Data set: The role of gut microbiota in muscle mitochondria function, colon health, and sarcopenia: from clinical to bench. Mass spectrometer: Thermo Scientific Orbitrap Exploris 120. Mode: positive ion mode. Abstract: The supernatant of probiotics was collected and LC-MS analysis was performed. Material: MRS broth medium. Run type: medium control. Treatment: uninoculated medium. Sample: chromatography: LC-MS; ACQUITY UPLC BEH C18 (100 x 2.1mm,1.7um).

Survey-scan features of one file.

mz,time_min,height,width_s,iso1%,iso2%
663.5,0.30,8.7e7,3,45,-
664.0,0.30,7.5e7,3,-,-
641.5,0.30,6.9e7,3,35,-
642.0,0.30,5.1e7,3,-,-
520.4,0.30,4.0e7,3,-,-
671.5,0.30,2.5e7,3,-,-
649.5,0.30,2.5e7,3,-,-
650.5,0.30,2.3e7,3,61,-
684.5,0.30,2.1e7,3,-,-
672.0,0.30,2.1e7,2,66,-
476.4,0.30,1.9e7,3,-,-
650.0,0.30,1.6e7,3,-,-
685.0,0.30,1.6e7,3,-,-
628.5,0.30,1.5e7,3,-,-
663.0,0.30,1.5e7,4,-,-
627.5,0.30,1.5e7,3,-,-
651.0,0.30,1.5e7,3,67,-
636.5,0.30,1.2e7,3,51,-
1092.8,0.30,1.1e7,4,-,-
628.0,0.30,1.1e7,3,-,-
1048.8,0.30,1.0e7,5,86,26
659.0,0.30,1.0e7,3,-,-
641.0,0.30,9.9e6,3,-,-
629.0,0.30,9.9e6,4,-,-
685.5,0.31,8.7e7,2,49,-
707.5,0.31,8.4e7,3,43,7
608.5,0.31,8.4e7,3,-,-
686.0,0.31,8.0e7,2,23,-
708.0,0.31,6.6e7,3,8,10
652.5,0.31,6.3e7,2,-,-
729.5,0.31,6.3e7,3,37,-
564.4,0.31,4.8e7,2,-,-
730.0,0.31,4.8e7,4,-,-
643.5,0.31,3.6e7,4,36,-
693.5,0.31,2.9e7,2,-,-
752.0,0.31,2.8e7,2,-,-
621.5,0.31,2.6e7,3,31,-
694.5,0.31,2.6e7,5,-,-
672.5,0.31,2.4e7,4,-,-
622.0,0.31,2.2e7,3,-,-
737.5,0.31,2.0e7,3,-,-
666.0,0.31,1.9e7,2,-,-
752.5,0.31,1.6e7,2,-,-
629.5,0.31,1.5e7,4,-,-
716.0,0.31,1.5e7,3,-,-
715.5,0.31,1.4e7,3,-,-
706.5,0.31,1.3e7,3,-,-
680.5,0.31,1.3e7,3,41,-
707.0,0.31,1.3e7,2,-,-
729.0,0.31,1.2e7,2,42,-
702.5,0.31,1.0e7,3,-,-
606.4,0.31,1.0e7,4,-,-
666.5,0.31,1.0e7,4,-,-
607.4,0.31,9.9e6,3,-,-
681.0,0.31,9.4e6,2,-,-
696.5,0.32,7.2e7,4,-,-
824.6,0.32,4.1e7,2,40,-
868.6,0.32,3.9e7,3,57,-
912.6,0.32,3.7e7,4,-,-
780.5,0.32,3.4e7,3,42,-
619.9,0.32,1.9e7,5,27,-
510.4,0.32,9.2e6,5,-,-
804.5,0.33,7.6e7,3,39,13
826.5,0.33,6.8e7,3,44,-
783.0,0.33,5.0e7,3,19,-
828.6,0.33,4.4e7,4,51,-
597.4,0.33,4.1e7,3,35,29
761.0,0.33,3.9e7,3,25,-
872.6,0.33,3.7e7,3,44,-
597.9,0.33,3.1e7,3,20,18
739.0,0.33,3.1e7,3,20,-
619.4,0.33,3.0e7,5,42,-
511.4,0.33,2.9e7,3,-,-
916.7,0.33,2.8e7,3,48,-
1002.7,0.33,2.6e7,4,64,-
956.7,0.33,2.5e7,4,69,-
555.4,0.33,2.2e7,3,-,-
576.4,0.33,2.0e7,2,-,-
554.4,0.33,1.7e7,3,-,-
695.0,0.33,1.6e7,3,-,-
1000.7,0.33,1.4e7,3,90,-
813.5,0.33,1.1e7,3,-,-
1045.7,0.33,1.1e7,4,-,-
989.7,0.33,8.7e6,3,41,-
739.2,0.33,8.7e6,3,70,-
848.6,0.34,6.0e7,3,41,-
782.5,0.34,5.9e7,3,45,-
849.1,0.34,5.1e7,3,23,-
827.0,0.34,5.1e7,3,24,-
805.0,0.34,5.1e7,3,24,-
760.5,0.34,4.8e7,3,51,-
871.1,0.34,4.5e7,3,-,-
892.6,0.34,4.2e7,3,52,-
870.6,0.34,4.2e7,3,56,-
893.1,0.34,4.0e7,3,21,-
738.5,0.34,3.6e7,3,37,-
630.7,0.34,3.5e7,3,-,-
716.5,0.34,3.3e7,3,31,-
645.4,0.34,3.2e7,3,-,-
914.6,0.34,3.0e7,5,59,-
937.2,0.34,3.0e7,3,-,-
958.7,0.34,3.0e7,5,78,-
630.4,0.34,3.0e7,3,33,-
936.6,0.34,2.9e7,3,-,-
659.8,0.34,2.7e7,3,20,-
645.1,0.34,2.6e7,3,32,-
915.1,0.34,2.6e7,3,43,-
718.8,0.34,2.6e7,3,-,-
718.5,0.34,2.5e7,3,33,-
981.2,0.34,2.5e7,3,37,-
674.4,0.34,2.5e7,3,23,-
615.7,0.34,2.5e7,3,24,-
733.5,0.34,2.4e7,3,-,-
733.2,0.34,2.4e7,3,37,-
660.1,0.34,2.4e7,3,-,-
631.1,0.34,2.3e7,4,-,-
1003.2,0.34,2.3e7,4,30,-
616.1,0.34,2.3e7,3,25,-
717.0,0.34,2.1e7,4,20,-
674.8,0.34,2.1e7,3,-,-
645.8,0.34,2.1e7,3,-,-
601.4,0.34,1.9e7,3,-,-
762.9,0.34,1.8e7,3,22,-
733.8,0.34,1.8e7,3,-,-
601.1,0.34,1.8e7,4,-,-
689.5,0.34,1.8e7,3,-,-
660.4,0.34,1.8e7,3,-,-
616.4,0.34,1.6e7,4,-,-
748.2,0.34,1.6e7,3,24,-
1024.7,0.34,1.6e7,3,-,-
981.7,0.34,1.6e7,3,-,-
777.5,0.34,1.6e7,3,-,-
689.1,0.34,1.5e7,3,35,-
675.1,0.34,1.5e7,3,-,-
689.8,0.34,1.5e7,3,-,-
1047.2,0.34,1.4e7,3,29,-
1046.7,0.34,1.4e7,4,83,-
763.2,0.34,1.3e7,3,-,-
586.7,0.34,1.2e7,3,-,-
967.7,0.34,1.1e7,3,-,-
586.4,0.34,1.1e7,4,-,-
777.2,0.34,1.1e7,3,52,-
769.5,0.34,9.9e6,3,-,-
1068.7,0.34,9.8e6,3,58,-
1069.2,0.34,9.6e6,3,43,-
746.5,0.34,9.4e6,3,58,-
777.9,0.34,9.1e6,3,-,-
703.8,0.35,2.3e7,3,33,-
704.2,0.35,2.2e7,3,17,-
719.2,0.35,2.1e7,3,-,-
747.8,0.35,1.8e7,3,46,-
1025.2,0.35,1.6e7,3,28,-
704.5,0.35,1.5e7,3,-,-
748.5,0.35,1.3e7,3,-,-
601.7,0.35,1.2e7,4,-,-
792.2,0.35,1.1e7,3,-,-
736.5,0.37,2.9e7,7,-,-
421.3,0.37,2.1e7,5,11,24
465.3,0.37,1.3e7,5,-,-
487.3,0.37,9.9e6,7,-,-
692.4,0.38,3.6e7,4,34,-
399.2,0.38,2.0e7,5,14,-
443.3,0.38,1.9e7,4,15,22
649.4,0.38,1.2e7,4,-,-
443.8,0.38,9.0e6,4,-,-
828.6,0.42,4.1e7,3,51,-
956.6,0.42,3.4e7,3,49,-
912.6,0.42,2.1e7,3,-,-
872.6,0.43,5.2e7,3,43,15
509.4,0.43,5.2e7,3,23,-
916.7,0.43,5.1e7,3,44,20
1000.7,0.43,2.9e7,2,49,-
509.9,0.43,2.8e7,3,-,-
1044.7,0.43,1.7e7,3,46,-
871.1,0.43,1.6e7,3,67,-
169.1,0.43,1.4e7,3,-,-
804.6,0.43,1.0e7,3,60,-
1099.3,0.43,1.0e7,3,39,-
1055.7,0.43,9.5e6,7,-,-
1077.8,0.43,9.4e6,3,-,-
1077.3,0.43,9.2e6,4,48,-
553.4,0.44,1.3e8,3,24,-
575.4,0.44,1.2e8,3,26,-
531.4,0.44,9.0e7,3,27,-
553.9,0.44,8.1e7,3,-,-
575.9,0.44,7.1e7,3,-,-
533.4,0.44,6.4e7,2,-,-
511.4,0.44,5.6e7,4,-,-
531.9,0.44,5.3e7,3,-,-
533.9,0.44,4.2e7,3,-,-
870.6,0.44,3.6e7,3,53,-
848.6,0.44,2.5e7,3,49,-
489.4,0.44,2.2e7,2,-,-
849.1,0.44,1.8e7,3,30,-
826.6,0.44,1.7e7,3,59,-
539.4,0.44,1.3e7,4,-,-
540.4,0.44,1.2e7,3,-,-
489.9,0.44,1.2e7,2,-,-
827.1,0.44,1.2e7,3,-,-
517.3,0.44,1.0e7,3,-,-
597.4,0.45,9.6e7,3,33,-
619.4,0.45,8.3e7,3,35,-
597.9,0.45,7.1e7,3,-,-
110.1,0.45,6.9e7,3,-,-
937.2,0.45,6.7e7,3,29,-
958.7,0.45,6.6e7,3,63,-
619.9,0.45,6.1e7,3,-,-
914.6,0.45,6.1e7,3,51,-
959.2,0.45,6.1e7,3,34,-
641.4,0.45,6.0e7,4,36,-
936.7,0.45,5.9e7,3,69,11
915.1,0.45,5.8e7,3,23,-
577.4,0.45,4.8e7,3,-,-
892.6,0.45,4.4e7,3,50,-
893.1,0.45,3.8e7,3,27,-
641.9,0.45,3.8e7,3,-,-
555.9,0.45,3.2e7,4,-,-
923.6,0.45,2.0e7,3,29,-
945.7,0.45,1.9e7,3,40,-
879.6,0.45,1.7e7,3,51,-
923.1,0.45,1.6e7,3,77,-
944.7,0.45,1.6e7,3,-,-
922.6,0.45,1.6e7,4,-,-
966.7,0.45,1.6e7,3,-,-
901.6,0.45,1.5e7,3,43,-
946.2,0.45,1.5e7,3,-,-
900.6,0.45,1.3e7,3,-,-
562.4,0.45,1.2e7,4,-,-
561.4,0.45,1.2e7,3,-,-
583.4,0.45,1.2e7,3,-,-
901.1,0.45,1.2e7,2,89,-
909.6,0.45,1.2e7,3,-,-
175.1,0.45,1.2e7,3,-,-
887.6,0.45,1.1e7,3,69,-
878.6,0.45,1.1e7,3,-,-
935.6,0.45,1.0e7,3,-,-
660.1,0.45,1.0e7,5,-,-
936.1,0.45,1.0e7,3,-,-
96.0,0.45,1.0e7,3,-,-
606.4,0.45,9.6e6,6,-,-
856.6,0.45,9.2e6,5,67,-
835.6,0.45,9.2e6,4,-,-
891.6,0.45,9.1e6,2,-,-
812.6,0.45,9.0e6,6,38,-
980.7,0.46,6.2e7,3,60,-
981.2,0.46,6.2e7,3,31,-
1003.2,0.46,6.0e7,3,34,-
1002.7,0.46,5.6e7,3,69,24
1024.7,0.46,4.6e7,3,62,19
663.4,0.46,2.6e7,3,46,-
663.9,0.46,2.2e7,3,-,-
685.5,0.46,2.0e7,2,31,-
674.8,0.46,1.7e7,3,-,-
674.5,0.46,1.7e7,3,-,-
988.7,0.46,1.7e7,3,81,-
967.7,0.46,1.7e7,3,58,-
967.2,0.46,1.6e7,3,91,-
990.2,0.46,1.5e7,3,-,-
686.0,0.46,1.5e7,3,-,-
989.2,0.46,1.5e7,3,-,-
945.1,0.46,1.5e7,3,-,-
980.2,0.46,1.3e7,5,-,-
979.7,0.46,1.2e7,2,-,-
953.7,0.46,1.1e7,3,41,-
931.6,0.46,1.1e7,3,69,-
665.5,0.46,1.0e7,2,37,-
1002.2,0.46,1.0e7,5,-,-
975.7,0.46,9.8e6,4,45,-
954.2,0.46,9.0e6,3,-,-
932.1,0.46,8.8e6,3,-,-
704.2,0.47,5.3e7,3,-,-
718.5,0.47,5.3e7,3,43,7
703.8,0.47,5.0e7,3,37,-
1025.2,0.47,4.4e7,3,38,-
719.2,0.47,3.8e7,3,9,-
689.1,0.47,3.3e7,3,37,-
704.5,0.47,3.2e7,3,-,-
1047.2,0.47,3.0e7,3,38,-
1046.7,0.47,2.9e7,3,79,22
689.5,0.47,2.7e7,3,-,-
1069.2,0.47,2.6e7,3,36,-
689.8,0.47,2.2e7,3,-,-
1068.7,0.47,2.1e7,3,82,19
1011.7,0.47,1.4e7,4,45,-
1010.7,0.47,1.4e7,3,-,-
707.5,0.47,1.3e7,3,47,-
718.2,0.47,1.3e7,3,-,-
694.8,0.47,1.2e7,3,52,-
1011.2,0.47,1.1e7,3,87,-
695.1,0.47,1.1e7,3,-,-
1033.7,0.47,9.9e6,3,41,-
708.0,0.47,9.8e6,2,-,-
703.5,0.47,9.1e6,3,-,-
1032.7,0.47,8.7e6,3,-,-
733.5,0.48,6.6e7,4,16,-
718.8,0.48,5.5e7,4,21,-
733.2,0.48,4.7e7,5,38,-
748.2,0.48,4.4e7,5,19,-
733.8,0.48,4.1e7,4,-,-
1091.2,0.48,1.8e7,3,26,-
709.5,0.48,1.6e7,3,49,-
724.2,0.48,1.6e7,4,60,-
1090.7,0.48,1.5e7,4,71,-
724.5,0.48,1.4e7,5,-,-
709.8,0.48,1.4e7,3,26,-
724.8,0.48,1.3e7,4,-,-
806.9,0.48,1.3e7,10,29,-
747.5,0.48,1.2e7,5,-,-
723.8,0.48,1.2e7,4,-,-
710.2,0.48,1.1e7,4,-,-
709.2,0.48,9.9e6,4,-,-
703.2,0.48,9.8e6,3,-,-
732.5,0.48,8.9e6,7,-,-
123.1,0.51,8.4e7,3,-,-
195.1,0.51,4.8e7,3,-,-
762.9,0.52,4.1e7,5,18,-
747.8,0.52,3.9e7,5,46,7
762.5,0.52,3.4e7,5,42,-
748.5,0.52,3.3e7,5,13,-
763.2,0.52,2.8e7,5,-,-
777.2,0.52,2.7e7,5,44,-
836.3,0.52,1.4e7,9,19,-
628.4,0.52,1.4e7,5,27,-
821.6,0.52,1.3e7,10,-,-
821.3,0.52,1.2e7,7,51,-
836.6,0.52,1.1e7,9,18,-
738.8,0.52,1.0e7,5,62,-
753.5,0.52,9.9e6,6,-,-
850.6,0.52,9.8e6,9,50,-
821.9,0.52,9.4e6,11,-,-
851.3,0.52,9.0e6,8,-,-
754.2,0.52,9.0e6,6,-,-
301.2,0.52,8.9e6,5,-,-
768.5,0.52,8.8e6,6,-,-
239.1,0.53,7.4e7,3,11,-
777.5,0.53,2.7e7,5,16,-
777.9,0.53,2.2e7,5,-,-
650.4,0.53,2.2e7,5,35,-
650.9,0.53,1.6e7,5,-,-
256.2,0.53,1.1e7,4,-,-
850.9,0.53,1.1e7,8,25,-
753.8,0.53,1.1e7,6,-,-
835.9,0.53,1.0e7,7,58,-
126.1,0.54,8.1e7,4,6,-
149.1,0.54,1.8e7,3,-,-
108.0,0.54,9.8e6,3,-,-
300.2,0.55,5.3e7,4,-,-
283.2,0.55,4.7e7,4,15,-
672.4,0.55,3.7e7,5,36,-
673.0,0.55,2.9e7,5,18,-
792.2,0.55,1.8e7,6,22,-
791.9,0.55,1.6e7,6,46,-
792.5,0.55,1.3e7,7,-,-
81.0,0.55,8.9e6,3,-,-
695.0,0.56,4.9e7,5,16,-
694.5,0.57,6.6e7,5,34,-
716.5,0.58,1.1e8,5,36,-
344.2,0.58,8.7e7,3,17,-
717.0,0.58,8.2e7,4,17,-
428.2,0.58,2.1e7,5,23,-
327.2,0.58,1.8e7,3,-,-
806.6,0.58,1.3e7,17,43,-
465.3,0.58,1.0e7,11,-,-
807.2,0.58,9.8e6,11,-,-
681.5,0.58,9.4e6,4,27,-
738.5,0.59,1.5e8,4,42,5
739.0,0.59,1.3e8,4,18,-
715.5,0.59,1.3e7,4,-,-
703.5,0.59,1.2e7,5,-,-
703.0,0.59,1.0e7,4,-,-
702.5,0.59,9.4e6,5,-,-
704.0,0.59,9.3e6,4,-,-
388.3,0.61,1.0e8,3,17,-
472.3,0.61,5.0e7,5,21,-
738.0,0.62,1.2e7,3,-,-
725.0,0.62,1.1e7,4,-,-
726.0,0.62,1.0e7,5,18,-
782.5,0.63,2.6e8,3,43,4
760.5,0.63,2.1e8,4,39,-
783.0,0.63,2.0e8,3,20,-
761.0,0.63,1.6e8,4,18,-
432.3,0.63,1.6e8,3,21,-
747.5,0.63,2.5e7,4,31,-
759.5,0.63,1.9e7,7,-,-
782.0,0.63,1.9e7,5,-,-
748.0,0.63,1.6e7,4,-,-
725.5,0.63,1.6e7,5,31,-
733.5,0.63,1.4e7,4,-,-
724.5,0.63,1.4e7,5,-,-
437.2,0.63,1.3e7,3,-,-
86.9,0.63,1.2e7,3,-,-
734.0,0.63,1.0e7,4,-,-
711.5,0.63,9.7e6,4,-,-
84.5,0.63,9.4e6,4,-,-
88.1,0.63,9.0e6,2,-,-
460.3,0.63,8.7e6,3,-,-
804.5,0.64,2.3e8,5,46,-
805.0,0.64,1.9e8,5,23,-
516.3,0.64,1.3e8,3,25,6
769.5,0.64,2.9e7,5,38,-
